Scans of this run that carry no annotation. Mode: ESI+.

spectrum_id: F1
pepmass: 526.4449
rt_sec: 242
# m/z|intensidade
59.0645|24
88.1133|100
89.0634|14
133.0849|20
136.0605|10
177.1082|31
184.0779|21
327.1765|12
327.1942|12
327.2064|48
341.3222|16
413.2741|40
491.3710|26
509.4073|34
//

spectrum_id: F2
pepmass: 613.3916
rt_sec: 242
# m/z|intensidade
175.1460|2
222.1369|2
223.0902|2
335.2145|1
369.3497|15
370.3480|2
413.2593|7
493.2448|6
494.3873|1
553.2734|3
553.3630|5
554.3597|3
554.3818|5
613.3930|100
//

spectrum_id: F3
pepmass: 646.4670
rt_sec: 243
# m/z|intensidade
184.0712|3
229.1984|3
261.0988|4
367.3326|5
369.3506|100
370.3569|3
391.2951|3
453.3494|5
467.3741|4
593.4138|3
628.4669|3
629.3778|6
629.4448|17
646.4637|30
//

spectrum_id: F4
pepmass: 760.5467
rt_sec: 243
# m/z|intensidade
184.0727|27
369.3453|2
742.5372|100
760.5497|80
//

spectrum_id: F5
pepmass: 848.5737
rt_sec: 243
# m/z|intensidade
184.0732|12
665.5110|1
789.4805|2
789.5051|2
812.5571|1
830.5640|56
831.5522|2
848.5742|100
//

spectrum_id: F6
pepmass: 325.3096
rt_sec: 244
# m/z|intensidade
57.0769|59
81.0713|58
113.1465|37
163.1462|33
180.1736|93
208.1713|100
220.9773|26
226.1798|52
259.1552|14
265.0284|56
308.2533|99
//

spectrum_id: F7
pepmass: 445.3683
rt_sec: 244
# m/z|intensidade
165.0882|37
205.1239|6
280.9832|3
427.3556|93
427.3899|4
445.3737|100
//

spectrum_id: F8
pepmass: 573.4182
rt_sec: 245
# m/z|intensidade
111.1185|6
161.1290|9
177.0902|4
182.1881|4
183.0816|6
189.1853|6
368.3350|19
368.3607|11
369.3431|34
369.3578|14
370.3558|100
374.2185|11
383.3275|11
415.2807|9
//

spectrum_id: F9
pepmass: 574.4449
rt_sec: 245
# m/z|intensidade
128.0726|8
137.0584|3
172.0947|23
184.1493|6
190.1105|6
367.3342|42
369.3523|31
370.3629|17
371.3287|8
371.3536|14
383.3364|3
385.3452|47
556.4310|27
574.4425|100
//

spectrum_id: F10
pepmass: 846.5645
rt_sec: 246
# m/z|intensidade
184.0730|20
787.4756|3
810.5734|3
828.5529|86
846.5633|100
//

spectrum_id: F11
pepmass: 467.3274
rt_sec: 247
# m/z|intensidade
175.0159|52
231.0761|34
355.2084|35
391.2620|18
391.2787|4
407.3536|22
411.2511|26
411.2691|100
432.3499|14
//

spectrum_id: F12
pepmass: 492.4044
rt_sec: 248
# m/z|intensidade
100.1137|3
102.1279|100
251.0486|5
307.1076|12
325.2201|5
363.1740|23
419.2288|13
475.2976|32
492.4054|50
//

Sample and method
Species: Rattus norvegicus
Sample: material: plasma; method: reversed phase LC-QTOF; treatment: caloric restriction 40%; time: 52 weeks of diet; genotype: low capacity runner; feeding state: Fast
Project: Metabolomics Workbench ST000758 - GNPS - Effects of caloric restriction in HCR/LCR rats
Tags: Metabolomics Workbench, ST000758, MS analysis
